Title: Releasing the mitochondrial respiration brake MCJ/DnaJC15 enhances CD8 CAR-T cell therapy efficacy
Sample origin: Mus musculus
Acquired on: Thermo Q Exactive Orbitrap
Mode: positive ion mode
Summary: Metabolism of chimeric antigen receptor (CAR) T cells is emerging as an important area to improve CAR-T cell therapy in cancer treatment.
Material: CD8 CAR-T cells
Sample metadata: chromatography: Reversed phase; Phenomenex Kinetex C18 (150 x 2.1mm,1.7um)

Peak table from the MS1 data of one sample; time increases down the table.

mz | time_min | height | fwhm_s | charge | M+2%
290.045 | 0.91 | 4.4e5 | 1 | - | -
133.515 | 0.91 | 4.4e5 | 1 | - | -
264.046 | 0.91 | 4.2e5 | 1 | - | -
134.534 | 0.91 | 3.7e5 | 1 | - | -
236.035 | 0.91 | 3.4e5 | 1 | - | -
119.086 | 0.91 | 3.3e5 | 64 | - | -
218.024 | 0.91 | 3.2e5 | 1 | - | -
118.123 | 0.91 | 2.5e5 | 1 | - | -
190.029 | 0.91 | 2.1e5 | 2 | - | -
231.056 | 0.91 | 2.0e5 | 1 | - | -
356.147 | 0.91 | 1.7e5 | 1 | - | -
233.051 | 0.91 | 1.7e5 | 1 | - | -
208.040 | 0.91 | 1.6e5 | 1 | - | -
260.972 | 0.91 | 1.6e5 | 1 | - | -
125.529 | 0.91 | 1.5e5 | 1 | - | -
166.053 | 0.91 | 1.2e5 | 1 | - | -
255.029 | 0.91 | 1.2e5 | 1 | - | -
146.042 | 0.91 | 1.2e5 | 1 | - | -
274.972 | 0.91 | 8.6e4 | 2 | - | -
88.023 | 0.91 | 7.3e4 | 5 | - | -
113.060 | 0.91 | 6.6e4 | 63 | - | -
111.531 | 0.91 | 6.6e4 | 1 | - | -
117.540 | 0.91 | 4.9e4 | 1 | - | -
398.158 | 0.91 | 4.7e4 | 2 | - | -
96.961 | 0.91 | 4.7e4 | 17 | - | -
84.960 | 0.91 | 4.2e4 | 12 | - | -
142.961 | 0.91 | 3.9e4 | 12 | - | -
167.070 | 0.91 | 3.7e4 | 3 | - | -
185.081 | 0.91 | 3.7e4 | 25 | - | -
136.076 | 0.91 | 3.7e5 | 1 | - | -
246.019 | 0.91 | 2.7e5 | 1 | - | -
147.044 | 0.91 | 2.0e5 | 1 | - | -
246.977 | 0.91 | 1.5e5 | 2 | - | -
119.049 | 0.91 | 8.7e4 | 1 | - | -
210.035 | 0.91 | 5.7e4 | 1 | - | -
162.034 | 0.91 | 5.5e4 | 4 | - | -
262.969 | 0.91 | 5.2e4 | 1 | - | -
286.017 | 0.91 | 5.2e4 | 1 | - | -
198.087 | 0.92 | 6.3e5 | 2 | 1 | -
331.598 | 0.92 | 5.9e4 | 3 | - | -
306.166 | 0.92 | 5.6e4 | 2 | - | -
172.018 | 0.93 | 6.9e5 | 3 | 1 | -
330.060 | 0.93 | 2.4e5 | 2 | 1 | -
172.977 | 0.93 | 2.4e5 | 7 | - | -
200.972 | 0.93 | 2.2e5 | 49 | - | -
144.024 | 0.93 | 1.0e5 | 4 | - | -
189.073 | 0.93 | 9.8e4 | 3 | - | -
91.006 | 0.93 | 6.1e4 | 6 | - | -
146.019 | 0.93 | 5.1e4 | 5 | - | -
187.960 | 0.93 | 4.9e4 | 7 | - | -
151.070 | 0.93 | 4.2e4 | 26 | - | -
99.512 | 0.93 | 1.1e6 | 7 | - | -
110.522 | 0.93 | 1.0e5 | 3 | - | -
214.029 | 0.93 | 4.1e4 | 2 | - | -
164.030 | 0.94 | 5.1e4 | 8 | - | -
330.984 | 0.94 | 5.0e4 | 21 | - | -
163.018 | 0.94 | 3.7e4 | 7 | - | -
207.985 | 0.94 | 5.4e5 | 43 | - | -
90.507 | 0.94 | 4.2e5 | 14 | - | -
198.001 | 0.94 | 3.9e5 | 43 | - | -
82.022 | 0.94 | 9.9e4 | 9 | - | -
171.063 | 0.94 | 7.6e4 | 2 | - | -
366.133 | 0.94 | 7.2e4 | 1 | - | -
181.979 | 0.94 | 5.0e4 | 3 | - | -
301.474 | 0.94 | 4.7e4 | 4 | - | -
189.123 | 0.94 | 3.7e4 | 1 | - | -
172.956 | 0.94 | 3.6e5 | 32 | - | -
157.999 | 0.94 | 6.8e4 | 4 | - | -
238.928 | 0.94 | 5.1e4 | 7 | - | -
297.057 | 0.95 | 2.2e5 | 2 | - | -
86.097 | 0.95 | 1.1e6 | 1 | - | -
110.522 | 0.95 | 1.3e5 | 3 | - | -
157.998 | 0.95 | 7.0e4 | 10 | - | -
284.099 | 0.95 | 6.3e4 | 2 | - | -
201.986 | 0.95 | 4.6e4 | 7 | - | -
182.985 | 0.96 | 1.1e6 | 15 | - | -
233.150 | 0.96 | 3.6e4 | 1 | - | -
250.956 | 0.96 | 4.7e4 | 15 | - | -
156.966 | 0.97 | 1.8e5 | 57 | - | -
137.046 | 0.97 | 8.4e4 | 2 | - | -
269.088 | 0.97 | 7.1e4 | 2 | - | -
193.989 | 0.97 | 4.9e4 | 4 | - | -
534.328 | 0.97 | 4.2e4 | 1 | - | -
346.933 | 0.97 | 3.8e4 | 3 | - | -
154.990 | 0.97 | 4.3e5 | 14 | - | -
159.965 | 0.97 | 1.1e5 | 56 | - | -
184.961 | 0.97 | 7.8e4 | 56 | - | -
69.070 | 0.97 | 6.2e4 | 2 | - | -
184.969 | 0.97 | 4.9e4 | 13 | - | -
177.958 | 0.97 | 4.6e4 | 12 | - | -
78.999 | 0.97 | 3.7e4 | 5 | - | -
186.956 | 0.98 | 1.1e6 | 18 | - | -
194.118 | 0.98 | 6.8e4 | 6 | - | -
99.056 | 0.98 | 3.8e4 | 22 | - | -
114.972 | 0.98 | 2.1e5 | 56 | - | -
100.040 | 0.98 | 4.6e4 | 63 | - | -
148.019 | 0.99 | 5.9e5 | 3 | - | -
172.058 | 0.99 | 1.4e5 | 2 | - | -
207.008 | 1.00 | 1.4e5 | 2 | - | -
230.024 | 1.00 | 1.2e5 | 2 | - | -
181.009 | 1.00 | 9.6e4 | 2 | - | -
143.082 | 1.00 | 8.5e4 | 2 | - | -
154.967 | 1.00 | 8.3e4 | 58 | - | -
213.980 | 1.00 | 7.8e4 | 2 | - | -
165.063 | 1.00 | 5.7e4 | 2 | - | -
188.997 | 1.00 | 5.1e4 | 2 | - | -
230.982 | 1.00 | 4.6e4 | 2 | - | -
198.007 | 1.00 | 4.1e4 | 2 | - | -
204.025 | 1.00 | 4.0e4 | 2 | - | -
238.980 | 1.00 | 3.8e4 | 1 | - | -
248.035 | 1.00 | 8.3e4 | 2 | - | -
135.081 | 1.00 | 5.6e4 | 23 | - | -
256.990 | 1.00 | 5.1e4 | 2 | - | -
179.013 | 1.00 | 4.3e4 | 2 | - | -
73.028 | 1.01 | 2.8e5 | 2 | - | -
275.832 | 1.01 | 9.2e4 | 2 | - | -
158.019 | 1.01 | 4.2e4 | 2 | - | -
344.215 | 1.02 | 5.3e4 | 16 | - | -
248.071 | 1.02 | 3.7e4 | 1 | - | -
140.962 | 1.02 | 3.7e4 | 27 | - | -
370.126 | 1.03 | 1.3e5 | 4 | 1 | -
253.216 | 1.03 | 5.4e4 | 64 | - | -
534.328 | 1.03 | 4.6e4 | 2 | - | -
250.074 | 1.03 | 4.9e4 | 2 | - | -
386.121 | 1.03 | 4.6e4 | 1 | - | -
202.078 | 1.03 | 8.7e5 | 37 | - | -
323.069 | 1.03 | 8.7e4 | 2 | - | -
83.039 | 1.03 | 5.7e4 | 5 | - | -
99.512 | 1.04 | 1.0e6 | 4 | - | -
176.013 | 1.04 | 9.9e5 | 28 | - | -
99.011 | 1.04 | 5.4e4 | 12 | - | -
148.019 | 1.04 | 5.8e5 | 36 | 1 | -
499.288 | 1.04 | 8.7e4 | 2 | 2 | -
158.008 | 1.04 | 6.4e4 | 2 | - | -
329.930 | 1.04 | 6.1e4 | 8 | - | -
229.155 | 1.04 | 5.5e4 | 2 | - | -
333.194 | 1.05 | 4.6e5 | 2 | 3 | -
102.034 | 1.05 | 1.1e6 | 10 | - | -
237.087 | 1.05 | 3.9e4 | 3 | - | -
346.933 | 1.05 | 3.8e4 | 6 | - | -
218.139 | 1.06 | 4.3e5 | 2 | 1 | -
225.996 | 1.06 | 9.4e4 | 42 | - | -
262.165 | 1.07 | 4.0e4 | 1 | - | -
384.089 | 1.07 | 8.9e5 | 2 | 1 | 7
91.028 | 1.07 | 2.1e5 | 52 | - | -
220.064 | 1.08 | 7.1e4 | 2 | - | -
328.116 | 1.08 | 5.3e4 | 3 | - | -
83.517 | 1.08 | 4.8e4 | 5 | - | -
357.281 | 1.08 | 3.8e4 | 16 | - | -
162.998 | 1.08 | 9.7e4 | 47 | - | -
112.520 | 1.08 | 4.0e4 | 8 | - | -
99.512 | 1.09 | 1.0e6 | 3 | - | -
123.040 | 1.09 | 6.8e4 | 45 | - | -
157.999 | 1.09 | 6.0e4 | 7 | - | -
203.139 | 1.09 | 5.9e4 | 2 | - | -
111.020 | 1.09 | 9.7e5 | 29 | - | -
171.993 | 1.09 | 4.5e5 | 49 | 1 | -
221.092 | 1.09 | 4.4e4 | 2 | - | -
235.049 | 1.10 | 8.8e4 | 2 | - | -
99.012 | 1.10 | 8.8e4 | 35 | - | -
151.097 | 1.10 | 6.4e5 | 2 | 1 | -
168.123 | 1.10 | 1.4e5 | 2 | - | -
196.154 | 1.10 | 9.6e4 | 2 | - | -
189.052 | 1.10 | 4.7e4 | 1 | - | -
266.883 | 1.10 | 3.8e4 | 6 | - | -
173.030 | 1.11 | 7.1e5 | 42 | - | -
459.209 | 1.11 | 1.7e5 | 2 | 1 | -
74.531 | 1.11 | 5.5e4 | 8 | - | -
331.598 | 1.11 | 4.8e4 | 17 | - | -
178.123 | 1.11 | 4.4e4 | 2 | - | -
146.081 | 1.11 | 4.4e4 | 3 | - | -
235.980 | 1.12 | 3.8e4 | 35 | - | -
83.038 | 1.12 | 1.0e5 | 9 | - | -
205.065 | 1.12 | 4.3e4 | 2 | - | -
351.277 | 1.12 | 4.1e4 | 15 | - | -
370.126 | 1.12 | 8.3e4 | 2 | - | -
135.102 | 1.12 | 5.0e4 | 2 | - | -
94.546 | 1.13 | 5.9e4 | 21 | - | -
326.100 | 1.13 | 5.6e4 | 2 | - | -
99.512 | 1.14 | 9.7e5 | 2 | - | -
204.027 | 1.14 | 1.3e5 | 2 | - | -
99.014 | 1.14 | 2.8e5 | 25 | - | -
77.999 | 1.14 | 2.2e5 | 42 | - | -
232.980 | 1.14 | 6.7e4 | 2 | - | -
176.032 | 1.14 | 6.4e4 | 2 | - | -
194.042 | 1.14 | 5.4e4 | 2 | - | -
96.961 | 1.16 | 4.0e4 | 40 | - | -
99.512 | 1.17 | 9.9e5 | 3 | - | -
100.510 | 1.17 | 4.0e5 | 39 | - | -
191.081 | 1.17 | 1.3e5 | 2 | - | -
199.988 | 1.18 | 3.5e5 | 50 | - | -
92.522 | 1.18 | 7.8e4 | 32 | - | -
247.167 | 1.21 | 1.4e5 | 2 | - | -
100.011 | 1.21 | 1.3e5 | 63 | - | -
111.969 | 1.21 | 6.8e4 | 31 | - | -
166.097 | 1.21 | 5.2e4 | 2 | - | -
100.112 | 1.22 | 6.5e5 | 2 | 1 | -
110.542 | 1.22 | 1.5e5 | 53 | - | -
233.100 | 1.22 | 4.2e4 | 4 | - | -
217.155 | 1.22 | 5.4e4 | 3 | - | -
